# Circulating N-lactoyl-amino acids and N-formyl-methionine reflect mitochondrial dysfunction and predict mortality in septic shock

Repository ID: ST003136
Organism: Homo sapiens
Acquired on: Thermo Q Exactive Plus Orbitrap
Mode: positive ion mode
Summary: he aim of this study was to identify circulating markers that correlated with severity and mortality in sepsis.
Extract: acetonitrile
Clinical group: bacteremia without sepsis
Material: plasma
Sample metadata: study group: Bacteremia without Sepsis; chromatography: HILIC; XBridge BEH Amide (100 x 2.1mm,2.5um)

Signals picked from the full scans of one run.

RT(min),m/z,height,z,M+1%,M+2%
1.41,124.087,1.1e8,-,-,-
1.43,101.107,1.2e6,-,-,-
1.45,163.133,3.3e7,1,9,-
1.45,180.159,3.9e6,1,8,-
1.45,144.982,3.4e6,-,-,-
1.45,373.285,3.3e6,1,25,-
1.45,396.241,2.1e6,-,-,-
1.45,436.073,2.0e6,1,19,34
1.45,453.099,2.0e6,1,19,-
1.45,208.191,1.9e6,-,-,-
1.45,146.980,1.5e6,-,-,-
1.47,346.122,1.0e8,1,18,4
1.47,198.058,1.5e7,1,9,4
1.47,232.027,4.7e6,1,9,-
1.47,207.159,4.2e6,1,11,5
1.47,198.128,2.3e6,-,-,-
1.47,81.070,1.6e6,-,-,-
1.47,585.270,1.3e6,-,-,-
1.48,834.600,3.2e7,1,51,23
1.48,832.584,7.5e6,1,51,-
1.48,89.617,6.2e6,-,-,-
1.48,818.605,4.0e6,1,48,-
1.48,790.574,2.5e6,1,49,-
1.48,830.568,1.5e6,1,39,-
1.48,363.216,1.4e6,1,24,-
1.48,338.217,1.2e6,-,-,-
1.48,89.615,1.2e6,-,-,-
1.50,806.570,1.1e8,1,50,-
1.50,808.583,4.7e7,1,43,-
1.50,780.554,4.1e7,1,49,-
1.50,810.600,3.9e7,1,49,25
1.50,794.605,9.3e6,1,48,25
1.50,768.589,6.9e6,1,48,29
1.50,792.589,6.6e6,1,53,-
1.50,766.574,6.1e6,1,52,-
1.50,820.619,2.4e6,1,50,-
1.50,804.554,2.1e6,1,56,-
1.50,86.726,2.0e6,-,-,-
1.50,90.065,1.7e6,-,-,-
1.50,796.583,1.3e6,1,45,-
1.52,782.569,1.2e8,1,47,-
1.54,784.584,6.2e7,1,41,-
1.54,756.554,1.3e7,1,47,-
1.54,152.071,2.6e6,1,12,-
1.54,742.574,2.0e6,1,52,-
1.54,84.619,1.5e6,-,-,-
1.54,764.522,1.5e6,1,43,-
1.54,87.510,1.3e6,-,-,-
1.54,394.222,1.3e6,1,23,-
1.54,87.286,1.2e6,-,-,-
1.56,758.570,2.8e8,1,46,-
1.56,786.600,6.0e7,1,46,15
1.56,84.395,7.7e6,-,-,-
1.56,730.538,3.6e6,1,42,-
1.56,772.584,3.3e6,1,44,27
1.56,84.508,3.2e6,-,-,-
1.56,87.398,3.0e6,-,-,-
1.56,744.553,2.4e6,1,43,-
1.56,744.589,2.1e6,1,47,-
1.56,746.568,1.6e6,1,46,16
1.58,84.284,1.7e7,-,-,-
1.58,732.554,1.3e7,1,47,-
1.58,84.282,2.9e6,-,-,-
1.58,706.538,1.6e6,1,42,12
1.58,746.604,1.4e6,1,44,9
1.60,195.088,3.6e7,1,9,-
1.60,409.179,1.1e7,1,21,-
1.60,146.063,7.1e6,-,-,-
1.60,74.096,2.1e6,-,-,-
1.60,758.626,1.7e6,1,50,27
1.62,703.574,2.7e7,1,42,11
1.62,701.559,2.0e7,1,45,-
1.62,403.361,1.9e7,-,-,-
1.62,729.590,5.1e6,1,49,-
1.62,400.342,4.3e6,1,26,-
1.62,811.666,3.3e6,1,48,-
1.62,362.117,2.9e6,1,21,-
1.62,184.073,2.8e6,-,-,-
1.62,114.091,2.6e6,1,8,-
1.62,689.559,2.4e6,1,42,-
1.62,785.649,1.6e6,1,57,-
1.62,398.326,1.6e6,1,16,-
1.62,78.173,1.4e6,-,-,-
1.62,809.650,1.3e6,-,-,-
1.64,381.367,2.1e7,1,21,3
1.66,568.339,7.2e6,1,33,-
1.66,370.295,3.3e6,1,22,-
1.66,358.295,2.3e6,1,20,-
1.66,480.345,1.5e6,1,31,-
1.66,299.139,1.5e6,1,14,-
1.66,583.255,1.4e6,1,37,-
1.66,570.356,1.3e6,1,25,-
1.68,524.371,4.8e7,1,30,5
1.68,544.339,1.6e7,1,32,-
1.68,546.355,6.0e6,1,29,-
1.68,368.279,2.2e6,1,20,-
1.70,520.340,9.0e7,1,29,-
1.70,522.356,4.9e7,1,29,-
1.70,542.323,6.6e6,1,28,-
1.70,526.292,4.7e6,1,29,-
1.70,510.355,3.7e6,1,30,-
1.70,344.279,2.8e6,1,17,-
1.70,508.376,1.6e6,1,32,-
1.70,356.279,1.3e6,1,18,-
1.72,496.340,2.4e8,1,27,5
1.72,518.322,3.6e6,1,29,-
1.72,342.264,2.8e6,1,19,-
1.72,502.292,2.8e6,1,32,-
1.72,991.671,2.0e6,1,46,-
1.72,554.392,1.7e6,1,28,-
1.74,494.324,6.7e6,1,28,-
1.74,416.316,3.2e6,1,29,4
1.74,482.324,2.4e6,1,24,4
1.74,482.360,1.7e6,1,28,-
1.74,480.309,1.2e6,1,28,-
1.76,100.076,5.2e6,-,-,-
1.76,478.293,3.4e6,1,22,-
1.76,184.060,2.5e6,1,9,-
1.78,468.308,2.2e6,1,26,5
1.78,74.096,2.1e6,-,-,-
1.78,454.292,1.3e6,1,20,-
1.82,249.097,1.9e6,1,11,-
1.82,294.155,1.2e6,1,14,-
1.84,100.076,2.3e7,1,6,-
1.84,181.072,1.0e7,1,8,-
1.86,381.367,6.3e6,1,21,3
1.88,245.070,4.6e6,1,9,4
1.94,207.059,1.4e6,1,13,5
1.96,123.055,2.1e6,1,6,-
2.06,185.129,3.0e7,1,10,-
2.08,126.091,2.2e6,1,7,-
2.12,212.118,3.1e6,-,-,-
2.22,496.340,5.9e7,1,27,4
2.22,520.340,1.9e7,1,28,-
2.22,524.371,1.2e7,1,27,5
2.22,522.356,9.9e6,1,28,-
2.22,544.339,3.9e6,1,32,-
2.22,568.339,1.7e6,1,32,-
2.22,546.355,1.6e6,1,32,-
2.24,153.066,1.8e7,1,7,1
2.30,542.323,1.7e6,1,31,-
2.36,116.071,1.9e6,1,6,-
2.38,268.191,4.3e6,1,16,2
2.38,518.322,4.1e6,1,25,-
2.38,494.324,2.2e6,1,29,-
2.40,314.232,3.1e6,1,19,2
2.40,316.248,1.9e6,-,-,-
2.40,416.316,1.8e6,1,28,5
2.40,160.097,1.6e6,1,8,-
2.40,478.293,1.2e6,1,24,-
2.61,121.072,2.2e6,1,2,-
2.63,172.040,1.4e6,1,6,4
2.79,146.081,1.3e6,1,6,-
2.84,291.236,1.6e7,1,16,1
2.84,310.201,4.6e6,1,18,2
2.86,288.217,1.3e6,1,17,1
2.96,450.321,1.4e6,1,27,-
3.00,151.062,1.3e6,1,6,-
3.11,159.028,5.4e6,1,5,-
3.15,137.046,2.7e7,1,6,-
3.17,286.201,2.2e7,1,16,1
3.17,247.144,1.2e7,1,15,1
3.17,250.104,6.5e6,1,10,-
3.17,188.071,1.4e6,1,12,-
3.19,113.035,5.3e6,1,4,-
3.21,114.060,1.4e6,-,-,-
3.21,114.079,1.2e6,-,-,-
3.23,284.185,9.5e6,1,15,-
3.23,114.063,6.3e6,1,4,12
3.23,114.062,4.7e6,1,6,-
3.23,136.048,4.0e6,-,-,-
3.23,249.107,1.7e6,-,-,-
3.23,118.086,1.5e6,-,-,-
3.23,172.119,1.3e6,-,-,-
3.23,114.024,1.2e6,-,-,-
3.25,227.125,1.3e8,1,9,-
3.25,228.122,2.6e6,-,-,-
3.25,114.108,1.6e6,-,-,-
3.28,114.066,9.5e8,1,0,-
3.28,115.069,4.2e7,1,2,-
3.28,115.063,1.1e7,1,5,-
3.28,166.072,1.4e6,-,-,-
3.32,114.071,7.1e6,1,14,7
3.32,114.072,2.8e6,-,-,-
3.32,114.073,1.4e6,-,-,-
3.36,166.072,2.9e6,1,8,-
3.42,247.092,1.8e6,1,9,-
3.42,115.050,1.4e6,1,5,-
3.44,260.186,1.4e6,1,14,-
3.49,271.092,2.8e6,1,12,2
3.55,181.053,5.0e6,1,6,5
3.55,150.113,1.2e6,1,6,-
3.65,243.134,4.9e6,1,12,-
3.67,129.066,1.3e6,1,6,-
3.67,170.045,1.3e6,1,9,-
3.69,265.118,8.2e7,1,14,1
3.69,130.050,9.5e6,1,6,-
3.69,713.067,5.9e6,1,11,82
3.69,711.070,5.1e6,1,11,-
3.69,338.050,3.4e6,-,-,-
3.69,340.047,2.6e6,-,-,-
3.69,717.061,2.6e6,1,7,45
3.69,709.073,2.6e6,1,11,-
3.69,248.092,2.1e6,1,12,-
3.69,280.154,2.0e6,1,16,-
3.69,84.044,2.0e6,1,5,-
3.69,446.053,2.0e6,-,-,-
3.69,444.056,2.0e6,-,-,-
3.69,336.053,1.7e6,-,-,-
3.69,448.050,1.4e6,-,-,-
3.69,247.108,1.2e6,1,14,-
3.71,313.085,1.5e6,1,12,6
3.71,240.102,1.5e6,1,15,-
3.71,304.212,1.5e6,1,17,-
3.73,169.061,6.0e6,1,8,-
3.73,170.118,1.3e6,1,10,-
3.77,130.061,3.2e6,1,4,-
3.77,121.028,2.1e6,1,8,-
3.77,466.316,1.9e6,1,29,5
3.79,255.227,5.0e7,1,12,1
3.79,246.170,1.0e7,1,12,1
3.79,364.196,1.6e6,1,18,-
3.83,146.027,3.4e6,1,5,4
3.88,174.033,2.6e6,1,5,4
4.02,118.086,1.4e6,-,-,-
4.04,118.123,1.4e6,1,6,-
4.06,205.097,1.1e8,1,12,1
4.06,188.071,7.2e7,1,11,-
4.06,249.061,3.8e6,1,12,-
4.06,409.187,3.4e6,1,26,-
4.06,146.060,2.6e6,1,9,-
4.06,159.092,2.5e6,1,11,-
4.06,118.065,1.9e6,-,-,-
4.06,132.081,1.2e6,1,11,-
4.08,227.079,1.8e7,1,11,1
4.08,175.071,9.3e6,1,7,1
4.08,243.053,8.9e6,1,13,8
4.08,259.049,5.1e6,1,8,3
4.08,144.081,1.4e6,1,10,-
4.10,118.065,3.5e6,1,8,10
4.10,131.049,2.7e6,-,-,-
4.12,166.086,3.7e8,1,10,-
4.12,120.081,1.6e8,1,0,-
4.12,121.084,1.4e7,1,3,-
4.12,103.054,1.2e7,1,7,-
4.12,231.074,7.5e6,1,11,-
4.12,595.349,3.7e6,1,39,9
4.12,149.060,3.5e6,1,12,-
4.12,192.065,3.3e6,1,10,-
4.12,192.105,1.9e6,1,11,6
4.12,118.086,1.8e6,-,-,-
4.12,107.049,1.8e6,1,7,-
4.12,167.083,1.5e6,1,6,6
4.12,175.079,1.2e6,1,8,9
4.14,235.173,4.6e7,1,12,1
4.14,209.092,1.5e7,1,12,-
4.14,94.065,1.3e6,-,-,-
4.16,232.154,1.5e7,1,12,1
4.16,210.050,1.8e6,1,12,-
4.18,86.096,8.2e6,-,-,-
4.20,246.108,1.3e6,1,11,-
4.24,132.102,2.8e8,1,0,-
4.24,133.105,1.9e7,1,3,-
4.24,87.100,5.4e6,1,3,-
4.26,86.096,8.7e7,1,0,-
4.26,118.086,2.4e6,-,-,-
4.26,176.066,1.8e6,1,8,-
4.28,115.087,1.4e6,1,5,-
4.32,267.059,1.0e7,1,9,1
4.32,277.105,1.3e6,1,13,-
4.34,94.065,2.3e6,1,7,-
4.34,122.081,1.3e6,-,-,-
4.36,202.119,6.6e6,1,8,1
4.36,242.100,1.9e6,-,-,-
4.36,276.180,1.3e6,1,15,-
4.36,220.118,1.3e6,1,9,-
4.38,246.108,4.0e6,1,10,-
4.44,132.102,1.4e8,1,7,-
4.44,86.096,6.8e7,1,0,-
4.44,84.081,7.0e6,1,5,1
4.44,87.100,4.0e6,1,2,-
4.44,176.066,1.4e6,-,-,-
4.46,130.086,4.6e7,1,6,1
4.46,148.097,2.1e6,1,7,-
4.50,104.107,5.5e6,-,-,-
4.50,175.058,2.5e6,1,6,-
4.52,244.079,7.1e6,1,8,1
4.52,146.081,3.6e6,-,-,-
4.52,139.050,3.0e6,-,-,-
4.52,168.063,2.7e6,1,6,-
4.52,260.053,1.3e6,1,8,7
4.54,158.118,4.6e6,1,9,-
4.54,86.060,4.5e6,1,6,-
4.54,162.014,1.3e6,-,-,-
4.56,150.058,4.0e7,1,5,5
4.56,221.158,3.2e7,1,10,1
4.56,218.139,2.5e7,1,11,1
4.56,133.032,1.1e7,1,5,5
4.56,104.053,4.2e6,1,4,5
4.58,203.053,2.5e6,1,7,-
4.58,246.095,1.4e6,-,-,-
4.62,118.081,1.4e6,-,-,-
4.64,257.147,9.8e6,1,10,-
4.64,156.042,1.8e6,-,-,-
4.66,118.086,3.6e8,1,0,-
4.66,287.196,8.1e7,1,15,1
4.66,261.181,6.5e7,1,12,1
4.66,119.090,1.9e7,1,3,-
4.66,235.165,1.7e7,1,11,1
4.66,283.163,1.3e7,1,13,1
4.66,221.186,9.0e6,1,11,-
4.66,309.178,8.8e6,1,15,-
4.66,182.058,1.2e6,-,-,-
4.68,144.102,6.3e8,1,0,-
4.68,145.105,4.7e7,1,3,-
4.68,130.086,3.2e7,1,6,-
4.68,247.202,3.2e7,1,12,1
4.68,140.068,1.3e7,1,6,-
4.68,166.084,1.2e7,1,8,-
4.68,84.081,2.8e6,-,-,-
4.70,119.090,1.9e7,1,3,-
4.72,202.155,1.4e7,1,10,-
4.72,156.077,3.4e6,1,8,-
4.74,176.139,4.4e6,1,9,-
4.76,104.107,2.4e8,1,0,-
4.76,411.049,5.1e6,1,12,3
4.78,104.107,2.9e8,1,0,-
4.78,182.081,9.9e7,1,10,-
4.78,165.055,1.8e7,1,10,1
4.78,136.076,1.6e7,1,9,-
4.78,105.110,1.5e7,1,2,-
4.78,123.044,5.5e6,1,7,-
4.78,158.067,1.6e6,-,-,-
4.78,91.054,1.5e6,1,10,-
4.78,204.063,1.3e6,-,-,-
4.80,119.049,2.8e6,1,10,-
4.81,138.055,3.5e7,1,8,-
4.81,72.081,7.9e6,-,-,-
4.81,391.101,2.8e6,1,12,-
4.83,350.084,7.4e6,1,16,2
4.83,180.049,5.1e6,1,4,-
4.83,119.016,3.3e6,1,5,4
4.83,345.129,2.0e6,1,15,-
4.83,152.071,1.6e6,-,-,-
4.83,509.176,1.5e6,1,22,-
4.83,122.081,1.3e6,1,5,-
4.85,445.181,4.1e6,1,22,-
4.85,366.058,2.8e6,1,15,7
4.85,110.060,1.3e6,1,8,-
4.87,160.097,5.6e7,1,8,1
4.87,72.081,4.7e7,1,4,-
4.87,148.097,6.2e6,1,6,-
4.87,218.150,3.7e6,1,9,-
4.89,158.067,2.8e6,1,5,-
4.89,243.101,2.2e6,1,9,-
4.89,212.103,1.6e6,1,10,-
4.89,523.048,1.5e6,1,13,15
4.91,126.022,3.7e7,1,2,4
4.91,72.081,2.5e7,-,-,-
4.91,148.004,3.1e6,1,3,-
4.93,171.076,6.9e6,1,8,-
4.93,316.137,2.3e6,1,14,-
4.93,294.155,1.6e6,1,14,-
4.95,104.071,2.3e7,-,-,-
4.95,279.084,1.2e6,1,11,-
4.97,204.123,2.6e8,1,10,1
4.97,207.142,1.5e8,1,10,1
4.97,85.028,3.3e6,1,5,-
4.97,146.081,1.3e6,-,-,-
4.99,229.155,2.9e7,1,12,-
4.99,219.027,3.1e6,1,6,6
4.99,246.095,1.8e6,-,-,-
5.01,116.071,6.9e8,-,-,-
5.01,130.086,1.3e7,1,7,-
5.01,70.065,1.1e7,-,-,-
5.01,160.034,2.3e6,-,-,-
5.01,226.105,1.9e6,1,10,-
5.01,84.081,1.3e6,1,5,-
5.03,138.053,8.4e6,-,-,-
5.03,169.986,2.1e6,-,-,-
5.03,140.068,1.9e6,-,-,-
5.03,137.071,1.4e6,-,-,-
5.05,116.067,1.1e7,-,-,-
5.05,148.004,3.2e6,-,-,-
5.05,212.103,1.8e6,-,-,-
5.05,116.112,1.8e6,-,-,-
5.05,116.029,1.7e6,-,-,-
5.05,231.134,1.6e6,-,-,-
5.05,116.063,1.4e6,-,-,-
5.07,116.066,7.4e6,-,-,-
5.07,116.074,5.3e6,1,15,69
5.07,205.068,4.7e6,1,8,-
5.07,208.069,3.9e6,-,-,-
5.07,116.076,2.7e6,-,-,-
5.07,383.116,1.8e6,-,-,-
5.07,241.155,1.8e6,1,15,-
5.07,389.136,1.8e6,1,8,-
5.07,71.069,1.5e6,-,-,-
5.09,203.053,1.3e8,1,7,1
5.09,117.074,4.7e7,1,2,-
